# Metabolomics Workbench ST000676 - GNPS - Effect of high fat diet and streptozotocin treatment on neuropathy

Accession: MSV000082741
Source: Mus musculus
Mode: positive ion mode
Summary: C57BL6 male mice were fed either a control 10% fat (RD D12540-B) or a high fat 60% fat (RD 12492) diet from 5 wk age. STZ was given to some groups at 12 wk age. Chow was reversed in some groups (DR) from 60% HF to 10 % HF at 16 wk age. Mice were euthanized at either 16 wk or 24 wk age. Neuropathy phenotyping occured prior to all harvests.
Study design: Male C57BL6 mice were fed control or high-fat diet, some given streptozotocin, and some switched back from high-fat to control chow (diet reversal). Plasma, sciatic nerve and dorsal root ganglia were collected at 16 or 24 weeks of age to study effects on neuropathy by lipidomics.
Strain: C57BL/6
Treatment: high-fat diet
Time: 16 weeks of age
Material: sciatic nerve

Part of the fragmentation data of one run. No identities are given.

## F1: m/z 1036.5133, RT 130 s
strong (>30%): 531.275 548.301 1036.514
medium (5-30%): 397.201
weak (<5%): 119.084 411.177 506.357

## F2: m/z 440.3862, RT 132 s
strong (>30%): 239.148 240.150 241.153 423.356
medium (5-30%): 89.062 133.086 134.089 279.220 380.312 422.305

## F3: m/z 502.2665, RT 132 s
strong (>30%): 502.267
medium (5-30%): 441.212
weak (<5%): 161.967 361.268 401.265 443.246 459.221 459.237 459.263 485.369

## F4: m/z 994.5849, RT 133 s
strong (>30%): 464.314 994.579
medium (5-30%): 489.216 506.245 580.375
weak (<5%): 310.313 377.090 433.159 446.311 531.273

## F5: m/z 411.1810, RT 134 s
strong (>30%): 133.064 310.168 411.185
medium (5-30%): 277.110 308.148 327.079 351.171 351.199
weak (<5%): 243.095 370.236

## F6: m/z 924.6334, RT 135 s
strong (>30%): 377.330 394.352
medium (5-30%): 195.122 461.278 487.287 546.351 569.241 802.499 864.461 864.595

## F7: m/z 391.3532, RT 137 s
strong (>30%): 149.023 391.355
medium (5-30%): 59.063 167.034 279.156
weak (<5%): 71.088 113.136 261.146

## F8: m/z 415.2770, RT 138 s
strong (>30%): 295.195
medium (5-30%): 119.087 355.223
weak (<5%): 296.198 313.207

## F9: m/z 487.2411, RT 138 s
strong (>30%): 444.258 487.237
medium (5-30%): 176.993 217.094 235.110 281.073 426.238 443.256
weak (<5%): 364.301 430.087

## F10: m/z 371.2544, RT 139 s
strong (>30%): 371.254
medium (5-30%): 59.063
weak (<5%): 129.057 147.066 268.262 268.975 295.202 313.167 336.296 354.200

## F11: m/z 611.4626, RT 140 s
strong (>30%): 295.194 551.434
medium (5-30%): 313.204 355.215 524.369 551.159 611.464
weak (<5%): 333.151 355.255 470.364

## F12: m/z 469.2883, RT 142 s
strong (>30%): 469.293
medium (5-30%): 343.226 411.377
weak (<5%): 59.061 119.087 283.174 284.179 410.369 410.387 452.366

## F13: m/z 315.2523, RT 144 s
strong (>30%): 59.063 91.056 92.058 139.114 150.025 185.117 241.182 298.188 298.235 298.276

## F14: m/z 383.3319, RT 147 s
strong (>30%): 301.142 383.331
weak (<5%): 81.070 119.084 121.100 135.115 323.196 351.259 365.332

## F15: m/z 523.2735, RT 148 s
strong (>30%): 523.272
medium (5-30%): 59.062 403.204
weak (<5%): 184.072 185.074 211.085 463.154 463.173 465.214 505.345

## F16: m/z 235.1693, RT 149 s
strong (>30%): 235.167
medium (5-30%): 179.109 220.122
weak (<5%): 57.071 98.981 123.049 179.098 205.099 218.136

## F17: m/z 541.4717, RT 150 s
strong (>30%): 133.085 327.200 328.207 524.426
medium (5-30%): 89.061 134.090 177.111 178.115 283.178 437.190

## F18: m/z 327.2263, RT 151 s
strong (>30%): 327.228
medium (5-30%): 98.983 174.995 250.993 282.284
weak (<5%): 152.061 228.093 251.047 309.208 310.291

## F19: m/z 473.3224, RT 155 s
strong (>30%): 473.326
medium (5-30%): 59.062
weak (<5%): 85.030 301.141 315.237 413.283 413.331

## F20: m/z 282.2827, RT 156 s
strong (>30%): 150.026 151.028 152.027 264.274
medium (5-30%): 67.056 122.029 149.023 180.980 208.097 265.157

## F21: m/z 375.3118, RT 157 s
strong (>30%): 315.224 357.298 375.307
medium (5-30%): 239.233 256.963
weak (<5%): 83.048 88.113 229.933

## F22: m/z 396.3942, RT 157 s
strong (>30%): 396.395
medium (5-30%): 70.065 308.297 310.313 353.351
weak (<5%): 89.112 295.204 339.346 378.349 379.298

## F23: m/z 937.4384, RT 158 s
strong (>30%): 301.141 659.289 937.442

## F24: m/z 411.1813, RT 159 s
strong (>30%): 133.064 310.208 394.349 411.178
medium (5-30%): 59.066 196.129 309.219 310.222 393.346
weak (<5%): 243.100

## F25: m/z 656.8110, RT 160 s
strong (>30%): 583.251 637.306 639.313
medium (5-30%): 527.189 581.243 582.247 640.317 654.336 656.810
weak (<5%): 525.182

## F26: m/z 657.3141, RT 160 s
strong (>30%): 640.317
medium (5-30%): 581.238 582.245 583.249 584.251 637.306 638.312 639.316
weak (<5%): 528.185 654.333

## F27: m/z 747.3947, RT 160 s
strong (>30%): 111.091 747.394
medium (5-30%): 656.776
weak (<5%): 111.054 659.285 717.302

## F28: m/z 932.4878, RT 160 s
strong (>30%): 637.307 654.332
medium (5-30%): 581.244 932.485
weak (<5%): 279.158

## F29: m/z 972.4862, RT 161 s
strong (>30%): 637.306 654.334 972.485
medium (5-30%): 581.243 638.311
weak (<5%): 655.334

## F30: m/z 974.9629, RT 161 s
strong (>30%): 637.306 659.287 974.961
medium (5-30%): 581.242 638.313 654.328
weak (<5%): 639.309 655.343 660.297 966.443

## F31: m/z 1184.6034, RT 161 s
strong (>30%): 531.275 1184.604
medium (5-30%): 548.301 637.302
weak (<5%): 119.085 397.202 411.180 654.327

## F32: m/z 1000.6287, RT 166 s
strong (>30%): 347.313 364.342 1000.624
medium (5-30%): 151.096 659.291
weak (<5%): 970.461 983.552

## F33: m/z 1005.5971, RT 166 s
strong (>30%): 369.297 1005.603
medium (5-30%): 945.508
weak (<5%): 945.558

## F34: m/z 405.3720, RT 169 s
strong (>30%): 405.367
medium (5-30%): 59.062
weak (<5%): 149.020 301.141 323.221 347.224 364.161 370.286 387.325 388.186

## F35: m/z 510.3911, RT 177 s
strong (>30%): 510.386
medium (5-30%): 184.073 449.244
weak (<5%): 89.063 104.109 133.085 167.977 283.178 492.339 493.402

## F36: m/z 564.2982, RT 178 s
strong (>30%): 443.225 504.277 564.302
medium (5-30%): 461.237
weak (<5%): 161.962 309.273

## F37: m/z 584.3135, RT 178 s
strong (>30%): 539.257 584.316
medium (5-30%): 159.081 231.076 483.196
weak (<5%): 107.046 253.126 371.241 526.255 526.279

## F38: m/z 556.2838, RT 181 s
strong (>30%): 373.101 539.257
medium (5-30%): 159.080 223.063 355.070 357.068 371.105 371.227 372.103 483.198

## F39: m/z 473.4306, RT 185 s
strong (>30%): 59.062 88.112 473.431
medium (5-30%): 301.148 456.334
weak (<5%): 88.077 413.257 413.277

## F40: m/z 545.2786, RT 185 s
strong (>30%): 435.170 545.284
medium (5-30%): 183.042 229.004 379.110
weak (<5%): 165.031

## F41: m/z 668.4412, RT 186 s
strong (>30%): 668.438
medium (5-30%): 59.062 651.330
weak (<5%): 244.197 309.218 323.206 324.223 390.309 608.249 650.436

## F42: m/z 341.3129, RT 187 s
strong (>30%): 59.062 323.232 341.312
medium (5-30%): 152.061 239.233 265.056 296.300 301.139 323.217 324.260

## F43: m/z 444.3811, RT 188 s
strong (>30%): 444.379
medium (5-30%): 59.063 324.230
weak (<5%): 185.118 310.210 323.227 377.343 384.164 384.253 427.381

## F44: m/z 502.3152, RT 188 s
strong (>30%): 309.210 323.229 351.194 382.263 443.264 502.309
medium (5-30%): 88.113 442.274 467.374 485.342

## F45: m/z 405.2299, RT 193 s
strong (>30%): 323.226 405.227
medium (5-30%): 345.218 364.258 388.284
weak (<5%): 213.046 322.201 341.248 364.104 369.249

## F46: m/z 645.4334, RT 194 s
strong (>30%): 301.140
medium (5-30%): 301.080 367.283
weak (<5%): 585.384

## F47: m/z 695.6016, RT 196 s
strong (>30%): 351.309 695.599
medium (5-30%): 350.303 580.541
weak (<5%): 367.282

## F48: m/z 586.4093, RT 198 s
strong (>30%): 569.387 586.412
medium (5-30%): 119.085 289.250 302.307
weak (<5%): 135.081 273.262 551.385 569.333

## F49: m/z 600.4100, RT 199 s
strong (>30%): 600.408
medium (5-30%): 133.085 219.177 220.176 221.182 415.254 481.207 541.336 583.367 583.440

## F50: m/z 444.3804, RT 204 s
strong (>30%): 59.062 444.380
medium (5-30%): 324.230
weak (<5%): 185.114 310.215 383.253 384.263 395.317 399.256 427.375

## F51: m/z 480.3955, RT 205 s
strong (>30%): 88.112 308.331 326.342 339.288 462.339 480.399
medium (5-30%): 89.116 167.991 462.258 463.387

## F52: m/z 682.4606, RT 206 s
strong (>30%): 637.342 682.459
medium (5-30%): 59.062 353.187 531.275 581.283 665.349
weak (<5%): 119.087 133.064 525.220

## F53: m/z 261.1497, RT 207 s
strong (>30%): 98.975 139.999 141.004 159.030 201.027
medium (5-30%): 99.985 160.028 160.040 203.111 220.055

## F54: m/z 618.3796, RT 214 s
strong (>30%): 618.383
medium (5-30%): 88.112
weak (<5%): 88.076 334.135 441.329 455.335 517.329 531.278 558.324 583.459

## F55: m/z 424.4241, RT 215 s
strong (>30%): 424.428
medium (5-30%): 70.067 239.148 323.222 336.326 338.344 381.381
weak (<5%): 367.369 381.405 407.342

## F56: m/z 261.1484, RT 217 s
strong (>30%): 98.975 99.980 158.997
medium (5-30%): 140.000 141.035 159.031 160.037 201.018 201.067 244.195

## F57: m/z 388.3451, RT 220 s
strong (>30%): 129.054 371.316
medium (5-30%): 111.044 147.063 241.180 259.189 353.303 371.235 388.343
weak (<5%): 101.061

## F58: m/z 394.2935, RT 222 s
strong (>30%): 150.027 151.025 352.281 394.298
medium (5-30%): 116.145 149.025 152.034 170.041 334.270 377.332

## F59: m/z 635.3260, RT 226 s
strong (>30%): 635.325
medium (5-30%): 467.139 523.199 579.264
weak (<5%): 163.111 219.170 223.051 271.206 279.112 361.097

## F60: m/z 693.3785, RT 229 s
strong (>30%): 413.264 414.269 415.271 578.525
medium (5-30%): 59.063 301.140 302.145 303.148 676.509
weak (<5%): 635.322

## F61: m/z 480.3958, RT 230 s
strong (>30%): 88.112 339.290 480.394
medium (5-30%): 89.115 167.994 445.329 462.259 463.395
weak (<5%): 281.049 445.370

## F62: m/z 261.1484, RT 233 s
strong (>30%): 98.973 99.979 139.999 160.040
medium (5-30%): 59.063 141.002 158.996 159.034 159.041 200.058

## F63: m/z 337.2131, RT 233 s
strong (>30%): 59.063 337.214
medium (5-30%): 302.291 320.302
weak (<5%): 95.086 148.124 150.133 184.170 201.047 279.087

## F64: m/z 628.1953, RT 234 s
strong (>30%): 355.071 371.103 628.195
medium (5-30%): 223.064 267.000 281.049 297.083 341.017 429.091 445.124

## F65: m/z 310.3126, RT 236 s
strong (>30%): 310.310
medium (5-30%): 293.178
weak (<5%): 72.081 101.060 149.022 205.088 237.109 265.180 275.201 279.159

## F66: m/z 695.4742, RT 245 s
strong (>30%): 219.172 580.535 678.447 695.480
medium (5-30%): 579.554
weak (<5%): 242.108 305.144 489.184 622.379 677.454

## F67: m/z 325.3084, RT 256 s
strong (>30%): 149.023 150.027 206.087 280.162
medium (5-30%): 69.073 88.113 205.089 257.248 279.157 307.295

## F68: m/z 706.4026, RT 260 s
strong (>30%): 706.402
medium (5-30%): 88.112 184.072
weak (<5%): 413.270 428.296 521.299 565.466 591.547 689.433 704.145

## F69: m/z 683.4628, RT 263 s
strong (>30%): 666.356
medium (5-30%): 119.087 237.162 307.115 413.265 441.206 531.273 532.282 642.277 648.274

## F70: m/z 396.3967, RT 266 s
strong (>30%): 59.062 354.300 396.394
medium (5-30%): 310.311 351.345 368.361 379.315
weak (<5%): 118.088 326.305 379.361

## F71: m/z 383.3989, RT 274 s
strong (>30%): 301.140 383.400
medium (5-30%): 338.339
weak (<5%): 157.103 321.318 323.226 324.323 338.359 365.297 366.372

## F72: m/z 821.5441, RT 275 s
strong (>30%): 350.172 568.334 786.506
medium (5-30%): 219.175 512.268 568.360 803.492 804.498
weak (<5%): 431.229 730.459

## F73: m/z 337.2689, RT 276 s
strong (>30%): 59.063
medium (5-30%): 337.272
weak (<5%): 216.944 279.092 279.107

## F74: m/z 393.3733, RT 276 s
strong (>30%): 149.022 150.026 151.028 393.375
medium (5-30%): 71.087 109.101 167.034 168.037 169.039 281.166

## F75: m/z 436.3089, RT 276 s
strong (>30%): 149.023 376.292 391.284 419.164
medium (5-30%): 167.033 279.155 418.160 419.321
weak (<5%): 279.169 377.124

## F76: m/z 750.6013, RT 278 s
strong (>30%): 413.266
medium (5-30%): 129.102 750.611
weak (<5%): 87.055 130.104 130.160 184.077 301.140 360.318 565.488

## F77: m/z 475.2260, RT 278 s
strong (>30%): 418.163 419.165 475.227
medium (5-30%): 147.020 363.102 417.158
weak (<5%): 148.023 335.175 361.098 362.098

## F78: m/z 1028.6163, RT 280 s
strong (>30%): 621.311 638.338
medium (5-30%): 565.250 1028.617
weak (<5%): 391.285 509.184

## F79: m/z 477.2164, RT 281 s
strong (>30%): 335.178 361.098 417.158
medium (5-30%): 215.146 223.052 271.205 279.116 305.038
weak (<5%): 243.175 477.214

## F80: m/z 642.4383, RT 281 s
strong (>30%): 625.321
medium (5-30%): 385.297 487.340 505.356 512.195 513.192 569.261 625.413 642.438
weak (<5%): 624.320

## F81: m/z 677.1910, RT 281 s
strong (>30%): 617.165 617.187 621.334 629.246 660.333
medium (5-30%): 313.267 617.215 621.304

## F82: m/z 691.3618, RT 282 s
strong (>30%): 691.366
medium (5-30%): 71.062 301.143 413.267
weak (<5%): 576.493 576.516 689.129

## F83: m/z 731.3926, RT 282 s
strong (>30%): 111.092 731.395
weak (<5%): 184.072 339.293 621.309 643.300

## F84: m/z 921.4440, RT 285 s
strong (>30%): 643.292 921.444
medium (5-30%): 301.140

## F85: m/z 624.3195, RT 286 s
strong (>30%): 624.319
medium (5-30%): 511.190 512.191 568.254
weak (<5%): 223.052 224.055 455.131 456.134 510.186 567.250

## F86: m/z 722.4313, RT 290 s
strong (>30%): 722.429
medium (5-30%): 102.128 621.307
weak (<5%): 101.108 509.183 565.245 720.121

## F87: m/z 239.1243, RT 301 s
strong (>30%): 105.035 163.075
medium (5-30%): 77.037 98.973 163.090 181.107 197.096
weak (<5%): 59.048 59.055

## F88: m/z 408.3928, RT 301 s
strong (>30%): 149.022 391.285 408.394
medium (5-30%): 167.033 279.159
weak (<5%): 71.087 113.132 261.156 391.363

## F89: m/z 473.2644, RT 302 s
strong (>30%): 413.268 473.260
medium (5-30%): 59.063 147.021 413.251 417.158
weak (<5%): 165.034 301.140 305.031 438.404

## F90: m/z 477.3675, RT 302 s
strong (>30%): 59.062 445.358
medium (5-30%): 179.069 279.116 399.353 417.154 417.170 427.357 441.377 459.388

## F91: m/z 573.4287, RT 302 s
strong (>30%): 443.370 555.423
medium (5-30%): 149.077 261.125 366.340
weak (<5%): 295.300

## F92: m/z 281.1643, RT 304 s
strong (>30%): 149.023 150.027 151.028
medium (5-30%): 121.030 206.090 207.092 281.166
weak (<5%): 122.034 123.033 205.085

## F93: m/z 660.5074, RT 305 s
strong (>30%): 184.073 660.508
medium (5-30%): 519.426
weak (<5%): 270.313 519.442 643.436 643.557

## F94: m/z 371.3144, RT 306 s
strong (>30%): 59.063 259.185 354.350 371.312
medium (5-30%): 71.089 129.053 147.066 268.977 353.335 354.380

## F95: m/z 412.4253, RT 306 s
strong (>30%): 395.388 412.426
medium (5-30%): 59.063 363.343 395.413
weak (<5%): 88.110 112.113 323.321

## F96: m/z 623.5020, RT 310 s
strong (>30%): 623.503
medium (5-30%): 606.322 606.422
weak (<5%): 119.083 494.187 510.193 511.194 550.261 567.253 606.467

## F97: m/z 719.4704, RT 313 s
strong (>30%): 219.174 702.448 719.477
medium (5-30%): 184.072 185.075 301.140 441.304 496.283 604.542 616.418

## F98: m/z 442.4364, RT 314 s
strong (>30%): 59.063 442.436
medium (5-30%): 383.352 393.375 407.352 425.367 425.395
weak (<5%): 88.110 425.312 425.424

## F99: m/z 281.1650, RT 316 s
strong (>30%): 149.022 150.026 151.028
medium (5-30%): 206.089 207.093 281.165
weak (<5%): 121.026 122.030 123.033 205.086

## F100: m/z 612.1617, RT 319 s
strong (>30%): 281.052 297.084 355.068 595.135 612.161
medium (5-30%): 207.031 223.064 267.001 373.089
weak (<5%): 299.053

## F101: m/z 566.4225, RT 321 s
strong (>30%): 425.401 566.416
medium (5-30%): 394.409 548.398 548.426
weak (<5%): 505.350 548.507 549.398

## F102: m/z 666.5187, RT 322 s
strong (>30%): 608.461 621.345
medium (5-30%): 666.519
weak (<5%): 184.072 415.173 590.455

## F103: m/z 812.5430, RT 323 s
strong (>30%): 627.525 812.534
medium (5-30%): 623.498 626.522 754.541
weak (<5%): 184.070 339.288 340.296 625.499 795.528

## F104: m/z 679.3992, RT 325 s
strong (>30%): 184.073
medium (5-30%): 59.063 185.076 621.349

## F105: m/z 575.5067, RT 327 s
strong (>30%): 575.502
medium (5-30%): 149.021 205.083 279.158 280.162
weak (<5%): 123.122 150.027 206.083 206.094 297.182

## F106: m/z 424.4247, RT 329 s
strong (>30%): 59.062 239.144 407.389 424.428
medium (5-30%): 165.097 239.158 389.372 407.339
weak (<5%): 95.085

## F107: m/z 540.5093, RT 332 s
strong (>30%): 540.506
medium (5-30%): 59.063
weak (<5%): 88.108 137.133 225.055 491.445 505.480 523.427 523.437 523.458

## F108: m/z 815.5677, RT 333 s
strong (>30%): 815.567
medium (5-30%): 184.073 219.173 233.190
weak (<5%): 626.526 632.523 728.505 797.627 798.511 798.543

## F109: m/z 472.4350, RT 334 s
strong (>30%): 472.438
medium (5-30%): 111.047 413.266 414.273 419.391 431.338 437.402 437.421 455.420
weak (<5%): 414.244

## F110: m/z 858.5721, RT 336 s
strong (>30%): 673.512 800.524
medium (5-30%): 74.097 207.998 620.583 672.560 673.598 741.464 800.552 840.642

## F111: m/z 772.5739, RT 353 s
strong (>30%): 184.074 264.267 282.280 339.289 587.530 592.573 610.583 629.546 754.572 754.619

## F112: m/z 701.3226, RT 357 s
strong (>30%): 184.073
medium (5-30%): 575.499 660.294 683.619
weak (<5%): 339.303 539.526 603.529 683.576

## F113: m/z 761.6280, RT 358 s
strong (>30%): 184.074 703.576
medium (5-30%): 620.528
weak (<5%): 576.509

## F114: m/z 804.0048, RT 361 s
strong (>30%): 184.072 604.540 804.015
medium (5-30%): 219.176 603.538 605.543 618.346 621.483 703.580 745.481

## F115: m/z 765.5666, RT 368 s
strong (>30%): 624.507 707.542
medium (5-30%): 184.074 623.502 706.537
weak (<5%): 185.077

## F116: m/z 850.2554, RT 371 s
strong (>30%): 850.250
medium (5-30%): 281.050 341.015 355.069 371.102 429.087 445.122 665.549 815.220
weak (<5%): 732.551

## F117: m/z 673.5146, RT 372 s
strong (>30%): 285.242 286.247 388.260 389.267 532.480
medium (5-30%): 309.242 310.250 365.266 408.255 409.260

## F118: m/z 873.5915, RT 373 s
strong (>30%): 613.550 873.582
weak (<5%): 184.074 688.624 815.553
